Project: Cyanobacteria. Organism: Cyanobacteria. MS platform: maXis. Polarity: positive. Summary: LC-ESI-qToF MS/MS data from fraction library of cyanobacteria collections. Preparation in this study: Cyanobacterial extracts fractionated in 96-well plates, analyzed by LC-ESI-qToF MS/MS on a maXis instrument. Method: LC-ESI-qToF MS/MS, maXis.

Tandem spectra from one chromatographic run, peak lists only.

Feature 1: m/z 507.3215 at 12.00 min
* {507.3214, 100}
* {254.2838, 65}
* {282.3152, 41}
* {437.2323, 38}
* {492.5515, 38}
* {258.2750, 27}
* {441.3045, 26}
* {505.2892, 24}
* {286.2982, 24}
* {438.2343, 23}
* {504.2920, 22}
* {493.5528, 21}
* {256.2608, 21}
* {286.3197, 21}

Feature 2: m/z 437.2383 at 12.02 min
* {437.2363, 100}
* {434.2851, 15}
* {402.7570, 8}
* {397.1686, 6}
* {265.9535, 6}
* {396.2172, 6}
* {268.3086, 6}
* {199.0954, 5}
* {309.9831, 5}
* {435.2970, 5}
* {108.0821, 5}
* {296.3236, 5}
* {301.1723, 5}
* {216.1467, 4}

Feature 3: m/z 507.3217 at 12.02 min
* {507.3222, 100}
* {282.3144, 38}
* {492.5470, 29}
* {254.2843, 29}
* {258.2783, 19}
* {372.9765, 15}
* {493.5565, 12}
* {284.2880, 11}
* {226.9499, 11}
* {286.3064, 10}
* {505.3227, 10}
* {441.2899, 9}
* {464.4869, 8}
* {462.2078, 8}

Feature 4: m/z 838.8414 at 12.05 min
* {226.9517, 100}
* {430.9113, 25}
* {362.9336, 23}
* {566.8843, 18}
* {702.8616, 16}
* {265.9556, 14}
* {197.9686, 12}
* {634.8743, 10}
* {431.9058, 10}
* {227.9494, 9}
* {158.9629, 8}
* {771.4802, 8}
* {332.2281, 7}
* {770.8456, 7}

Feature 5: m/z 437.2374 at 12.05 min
* {437.2360, 100}
* {369.2315, 5}
* {270.9859, 5}
* {422.3957, 5}
* {435.2005, 4}
* {251.0470, 4}
* {301.1808, 4}
* {184.8903, 4}
* {367.7033, 4}
* {165.0148, 4}
* {393.1537, 4}
* {402.2508, 4}
* {433.0854, 4}
* {213.0711, 4}

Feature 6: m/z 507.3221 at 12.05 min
* {507.3261, 100}
* {492.5475, 52}
* {286.3103, 36}
* {254.2842, 26}
* {282.3166, 18}
* {258.2820, 18}
* {437.2339, 16}
* {438.2412, 15}
* {240.2668, 13}
* {493.5504, 12}
* {256.2677, 11}
* {431.3641, 9}
* {216.9233, 9}
* {505.8002, 9}

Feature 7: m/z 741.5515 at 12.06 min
* {741.5475, 100}
* {226.9532, 2}
* {469.9245, 2}
* {265.9616, 2}
* {738.5023, 1}
* {673.8835, 1}
* {158.9624, 1}
* {687.3088, 1}
* {572.1995, 1}
* {129.9832, 1}
* {301.0499, 1}
* {261.1073, 1}
* {459.2901, 1}
* {602.7816, 1}

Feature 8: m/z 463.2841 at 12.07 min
* {226.9494, 100}
* {158.9641, 86}
* {242.2790, 72}
* {275.1638, 58}
* {209.1207, 50}
* {394.2135, 46}
* {461.5023, 42}
* {366.3643, 41}
* {438.3150, 41}
* {419.3082, 40}
* {461.2628, 40}
* {127.0351, 39}
* {279.1716, 37}
* {305.1417, 37}

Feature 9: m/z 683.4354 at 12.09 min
* {683.4356, 100}
* {226.9514, 12}
* {613.3293, 10}
* {362.9250, 7}
* {430.9093, 7}
* {651.6285, 6}
* {680.4444, 6}
* {681.3663, 5}
* {681.4340, 5}
* {469.9151, 5}
* {502.8794, 5}
* {496.2700, 4}
* {641.3809, 4}
* {297.2866, 4}

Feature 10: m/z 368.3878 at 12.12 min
* {368.3856, 100}
* {301.1770, 15}
* {186.1827, 10}
* {100.0772, 7}
* {102.0923, 7}
* {200.1890, 7}
* {228.9477, 7}
* {302.8407, 7}
* {252.8811, 7}
* {348.2614, 6}
* {366.1351, 5}

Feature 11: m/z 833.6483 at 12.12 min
* {833.6448, 100}
* {226.9502, 38}
* {566.8862, 19}
* {430.9118, 15}
* {831.6364, 13}
* {158.9645, 10}
* {362.9214, 9}
* {265.9660, 8}
* {830.6079, 8}
* {498.9165, 7}
* {823.0567, 6}
* {205.0761, 6}
* {581.4371, 6}
* {547.4440, 5}

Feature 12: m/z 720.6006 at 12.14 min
* {720.5941, 100}
* {718.8072, 26}
* {362.9214, 18}
* {255.2274, 16}
* {430.9080, 16}
* {158.9620, 15}
* {226.9512, 15}
* {447.9073, 13}
* {657.3808, 12}
* {654.4346, 11}
* {716.5859, 10}
* {156.9937, 10}
* {323.2223, 10}
* {243.9381, 9}

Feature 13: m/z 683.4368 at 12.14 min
* {683.4323, 100}
* {226.9462, 16}
* {617.4234, 11}
* {681.4073, 9}
* {454.9860, 7}
* {597.3119, 7}
* {680.4908, 7}
* {218.9169, 7}
* {219.1820, 7}
* {393.1947, 7}
* {495.2515, 7}
* {650.4083, 7}
* {497.2882, 7}
* {300.2894, 7}

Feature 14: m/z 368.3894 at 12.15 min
* {368.3866, 100}
* {130.1215, 10}
* {249.1193, 9}
* {200.2027, 9}
* {342.1261, 8}
* {245.0647, 7}
* {265.1740, 7}
* {122.0968, 7}
* {218.9286, 7}
* {214.2095, 7}
* {323.1686, 7}
* {350.3773, 7}
* {301.1729, 6}
* {232.9669, 6}

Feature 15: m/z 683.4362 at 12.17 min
* {680.6320, 100}
* {227.0027, 93}
* {495.3808, 75}
* {349.2635, 67}
* {440.3154, 65}
* {681.5853, 65}
* {406.2523, 64}
* {232.1493, 59}
* {266.0268, 59}
* {616.5894, 59}
* {383.2846, 57}
* {321.3389, 55}
* {613.3365, 55}
* {248.2976, 53}

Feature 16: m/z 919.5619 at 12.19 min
* {591.5484, 100}
* {531.4955, 31}
* {559.5057, 30}
* {677.6266, 22}
* {159.0399, 19}
* {592.5546, 16}
* {660.6097, 15}
* {431.1199, 14}
* {917.9994, 12}
* {227.0611, 12}
* {363.1019, 11}
* {295.0809, 11}
* {564.5360, 11}
* {587.5579, 10}

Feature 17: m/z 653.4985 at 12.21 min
* {227.0621, 100}
* {453.5392, 37}
* {159.0379, 33}
* {266.0862, 31}
* {651.7462, 27}
* {479.4623, 26}
* {471.9507, 25}
* {651.5620, 25}
* {585.6755, 23}
* {272.1113, 22}
* {470.1490, 22}
* {228.9210, 22}
* {133.1714, 22}
* {611.8180, 22}

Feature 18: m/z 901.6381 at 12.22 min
* {834.0497, 100}
* {227.0611, 81}
* {835.0493, 64}
* {623.5938, 31}
* {836.0593, 31}
* {635.1810, 29}
* {624.5902, 24}
* {900.1133, 18}
* {771.2302, 18}
* {703.1944, 17}
* {625.1573, 16}
* {900.0389, 14}
* {483.7634, 14}
* {159.0396, 13}

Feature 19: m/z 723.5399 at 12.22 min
* {685.7683, 100}
* {227.0579, 49}
* {159.0445, 40}
* {686.7671, 32}
* {720.1693, 28}
* {721.8392, 23}
* {353.2717, 20}
* {414.7915, 19}
* {657.6892, 19}
* {266.0843, 19}
* {523.4700, 18}
* {243.2336, 17}
* {251.1308, 16}
* {703.2047, 16}

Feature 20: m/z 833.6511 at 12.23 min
* {581.5772, 100}
* {227.0060, 68}
* {567.0231, 62}
* {703.0316, 40}
* {545.5386, 35}
* {582.5797, 30}
* {431.0195, 28}
* {363.0082, 26}
* {159.0000, 24}
* {311.2912, 23}
* {635.0101, 22}
* {563.5630, 22}
* {564.5720, 21}
* {771.6749, 21}

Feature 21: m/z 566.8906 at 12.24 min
* {227.0050, 100}
* {363.0130, 38}
* {431.0172, 29}
* {159.0022, 25}
* {295.0082, 23}
* {564.7292, 12}
* {228.0101, 9}
* {121.1343, 6}
* {156.1328, 6}
* {551.6783, 6}
* {239.2267, 6}
* {189.2058, 6}
* {417.2753, 6}
* {432.0457, 6}

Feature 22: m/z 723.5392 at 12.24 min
* {685.5980, 100}
* {721.6434, 54}
* {227.0061, 52}
* {686.6080, 44}
* {657.5233, 40}
* {379.0181, 34}
* {719.7557, 28}
* {266.0249, 27}
* {158.9972, 26}
* {131.9812, 25}
* {201.0053, 25}
* {447.9953, 25}
* {135.1119, 24}
* {209.0960, 24}

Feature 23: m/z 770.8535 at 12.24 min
* {227.0050, 100}
* {499.0221, 68}
* {431.0156, 49}
* {159.0006, 40}
* {363.0181, 37}
* {635.0279, 36}
* {567.0255, 20}
* {228.0093, 19}
* {703.0448, 19}
* {701.5476, 17}
* {432.0120, 15}
* {130.0174, 14}
* {266.0206, 14}
* {402.0351, 12}

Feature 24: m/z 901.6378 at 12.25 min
* {833.8468, 100}
* {227.0074, 79}
* {834.8529, 65}
* {623.4379, 33}
* {159.0047, 27}
* {363.0134, 26}
* {624.4464, 26}
* {609.3966, 18}
* {839.0360, 17}
* {661.4688, 15}
* {295.0051, 15}
* {341.1281, 13}
* {898.9744, 13}
* {539.4139, 12}

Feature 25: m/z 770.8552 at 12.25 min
* {226.9499, 100}
* {430.9098, 56}
* {498.9011, 29}
* {362.9243, 26}
* {158.9612, 19}
* {265.9593, 18}
* {227.9568, 17}
* {702.8581, 17}
* {566.8810, 14}
* {108.0776, 14}
* {431.9192, 11}
* {285.8542, 10}
* {634.8821, 9}
* {364.9282, 9}

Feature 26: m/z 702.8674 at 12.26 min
* {430.9129, 100}
* {226.9504, 90}
* {158.9634, 49}
* {362.9247, 35}
* {699.5291, 30}
* {498.8978, 23}
* {566.8889, 20}
* {90.9778, 15}
* {265.9623, 12}
* {699.7807, 12}
* {700.5294, 12}
* {698.5350, 11}
* {567.8921, 10}
* {431.9082, 10}

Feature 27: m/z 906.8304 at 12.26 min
* {226.9499, 100}
* {430.9131, 38}
* {903.5571, 34}
* {904.5649, 29}
* {362.9211, 27}
* {158.9631, 24}
* {634.8748, 21}
* {265.9609, 19}
* {702.8604, 13}
* {469.9330, 13}
* {575.2776, 13}
* {498.9034, 13}
* {624.2919, 13}
* {635.8652, 12}

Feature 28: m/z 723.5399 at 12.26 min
* {723.5368, 100}
* {685.4323, 38}
* {226.9485, 26}
* {686.4334, 21}
* {265.9558, 16}
* {657.3761, 15}
* {129.9870, 14}
* {466.5271, 13}
* {707.5204, 12}
* {663.4677, 11}
* {719.8168, 11}
* {721.5116, 11}
* {537.9154, 11}
* {721.3464, 11}

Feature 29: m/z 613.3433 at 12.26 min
* {613.3392, 100}
* {610.6436, 20}
* {226.9461, 13}
* {609.3611, 13}
* {611.3302, 13}
* {159.0027, 11}
* {270.9778, 11}
* {283.3177, 10}
* {192.1249, 10}
* {275.1117, 10}
* {406.0737, 10}
* {270.3197, 9}
* {469.9403, 9}
* {543.5199, 9}

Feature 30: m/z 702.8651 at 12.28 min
* {226.9510, 100}
* {430.9129, 74}
* {362.9269, 51}
* {498.8965, 27}
* {158.9640, 21}
* {699.5906, 14}
* {294.9365, 10}
* {265.9618, 10}
* {699.5535, 10}
* {145.9847, 10}
* {700.5747, 9}
* {294.2951, 9}
* {271.0833, 8}
* {271.9129, 8}

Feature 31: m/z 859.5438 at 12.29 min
* {859.5367, 100}
* {226.9495, 58}
* {362.9277, 28}
* {265.9617, 15}
* {857.4807, 14}
* {856.7117, 13}
* {165.0117, 12}
* {266.0181, 12}
* {317.2043, 12}
* {447.9040, 11}
* {566.9102, 11}
* {574.4050, 11}
* {227.9491, 11}
* {468.5587, 10}

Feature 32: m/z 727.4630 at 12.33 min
* {727.4582, 100}
* {685.4326, 23}
* {226.9518, 15}
* {686.4415, 15}
* {725.5339, 10}
* {724.5532, 9}
* {320.8604, 8}
* {314.9682, 8}
* {723.5294, 8}
* {242.9297, 8}
* {402.9445, 8}
* {183.1780, 7}
* {687.4398, 7}
* {219.0884, 7}

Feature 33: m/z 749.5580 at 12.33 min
* {749.5488, 100}
* {226.9480, 36}
* {746.8444, 36}
* {747.8494, 19}
* {362.9188, 13}
* {379.9310, 12}
* {214.1497, 11}
* {265.9598, 11}
* {483.5343, 11}
* {430.9040, 10}
* {745.6360, 9}
* {530.2585, 9}
* {129.9883, 8}
* {383.3798, 8}

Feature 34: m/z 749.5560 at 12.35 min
* {749.5516, 100}
* {746.8494, 34}
* {747.8503, 27}
* {709.3615, 14}
* {226.9481, 10}
* {447.9042, 6}
* {166.1001, 6}
* {479.4683, 6}
* {683.4357, 6}
* {132.9917, 6}
* {227.0066, 5}
* {227.9612, 5}
* {491.2896, 5}
* {549.4581, 5}

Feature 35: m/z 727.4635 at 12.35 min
* {727.4592, 100}
* {686.4348, 25}
* {685.4332, 24}
* {724.5420, 20}
* {226.9556, 15}
* {657.3519, 13}
* {725.4235, 13}
* {430.9027, 9}
* {687.4464, 9}
* {252.8818, 9}
* {658.3853, 9}
* {723.5385, 8}
* {658.8226, 8}
* {661.5483, 8}

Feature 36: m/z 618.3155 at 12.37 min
* {577.2881, 100}
* {521.2247, 77}
* {315.0574, 71}
* {523.2224, 42}
* {579.2874, 41}
* {333.0657, 36}
* {578.2884, 26}
* {317.0545, 22}
* {524.2280, 19}
* {522.2270, 17}
* {562.2509, 16}
* {335.0679, 16}
* {316.0593, 15}
* {226.9561, 12}

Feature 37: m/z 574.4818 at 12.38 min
* {574.4760, 100}
* {226.9591, 22}
* {407.1861, 15}
* {572.5286, 14}
* {377.2238, 13}
* {571.3309, 12}
* {158.9631, 12}
* {161.1332, 11}
* {438.1516, 11}
* {571.4737, 11}
* {487.2874, 11}
* {448.1790, 10}
* {450.4347, 10}
* {371.1792, 10}

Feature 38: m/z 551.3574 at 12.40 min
* {551.3550, 100}
* {549.4849, 42}
* {481.2659, 19}
* {482.2616, 16}
* {254.2831, 15}
* {548.5793, 14}
* {267.2099, 13}
* {464.5188, 13}
* {282.9689, 12}
* {461.2632, 10}
* {492.5609, 10}
* {129.9841, 10}
* {269.2291, 10}
* {322.3121, 10}

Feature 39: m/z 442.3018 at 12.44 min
* {442.2973, 100}
* {156.9297, 30}
* {209.0519, 29}
* {141.1254, 28}
* {440.2260, 27}
* {409.0771, 26}
* {440.2632, 26}
* {341.2083, 25}
* {440.5100, 25}
* {125.1334, 24}
* {311.1972, 24}
* {399.2463, 22}
* {421.1936, 22}
* {236.9157, 22}

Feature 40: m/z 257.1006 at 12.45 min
* {257.0982, 100}
* {255.0862, 7}
* {160.1118, 6}
* {240.1489, 5}
* {255.1466, 5}

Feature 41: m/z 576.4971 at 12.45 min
* {576.4937, 100}
* {573.4872, 14}
* {573.3263, 12}
* {226.9505, 12}
* {574.4798, 10}
* {541.3490, 9}
* {265.9728, 8}
* {444.3143, 8}
* {442.8723, 8}
* {350.1884, 8}
* {199.0560, 8}
* {211.2442, 8}
* {534.8653, 8}
* {509.2736, 7}

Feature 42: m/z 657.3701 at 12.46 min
* {657.3698, 100}
* {655.5675, 23}
* {654.4329, 18}
* {317.9067, 17}
* {430.9082, 15}
* {159.0804, 13}
* {593.4451, 10}
* {453.8716, 10}
* {612.0861, 10}
* {150.1234, 9}
* {265.9575, 9}
* {354.8895, 9}
* {406.9535, 9}
* {249.9155, 9}

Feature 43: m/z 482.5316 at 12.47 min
* {482.5305, 100}
* {254.2829, 5}
* {480.5461, 4}
* {480.5133, 4}
* {441.2974, 4}
* {464.5187, 3}
* {465.5223, 3}
* {258.2762, 3}
* {282.3168, 2}
* {226.2545, 2}
* {255.2861, 2}
* {286.3086, 2}
* {265.9575, 1}
* {370.3532, 1}

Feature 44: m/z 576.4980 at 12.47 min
* {576.4949, 100}
* {226.9522, 10}
* {140.0302, 8}
* {573.8463, 8}
* {574.8539, 8}
* {574.4917, 8}
* {573.4375, 7}
* {352.8865, 7}
* {288.0803, 7}
* {497.4010, 7}
* {530.3824, 6}
* {129.9884, 6}
* {295.9468, 6}
* {310.3090, 6}

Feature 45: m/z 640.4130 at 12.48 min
* {640.4165, 100}
* {569.3029, 74}
* {158.9621, 50}
* {483.9109, 45}
* {576.4882, 43}
* {502.0905, 36}
* {508.1560, 36}
* {515.9247, 35}
* {571.3344, 34}
* {638.3784, 34}
* {440.8768, 33}
* {129.9906, 33}
* {430.9313, 33}
* {501.2791, 33}

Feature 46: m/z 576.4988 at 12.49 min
* {576.4940, 100}
* {226.9495, 20}
* {158.9655, 14}
* {492.5480, 9}
* {573.3674, 9}
* {122.1017, 9}
* {313.1448, 8}
* {228.9571, 8}
* {420.8948, 8}
* {304.9712, 8}
* {454.9155, 7}
* {480.5501, 7}
* {407.1926, 7}
* {408.1862, 7}

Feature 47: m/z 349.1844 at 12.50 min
* {349.1826, 100}
* {347.1631, 11}
* {347.2562, 6}
* {218.1703, 5}
* {347.1253, 5}
* {226.9558, 5}
* {242.8461, 5}
* {243.9577, 4}
* {318.1696, 4}
* {333.3019, 4}
* {233.1106, 4}

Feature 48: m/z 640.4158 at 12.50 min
* {301.1741, 100}
* {301.2051, 62}
* {637.5290, 60}
* {226.9508, 58}
* {569.3178, 55}
* {158.9645, 53}
* {570.3158, 52}
* {485.2649, 48}
* {322.8908, 44}
* {132.1005, 43}
* {636.3715, 43}
* {136.1129, 42}
* {362.9447, 41}
* {597.4861, 41}

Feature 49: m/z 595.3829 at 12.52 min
* {595.3836, 100}
* {553.4556, 32}
* {226.9503, 22}
* {536.4956, 22}
* {554.4614, 20}
* {526.3062, 18}
* {158.9619, 17}
* {218.9245, 16}
* {593.5146, 16}
* {555.4510, 14}
* {525.2881, 14}
* {482.5218, 13}
* {551.5873, 12}
* {292.1836, 11}
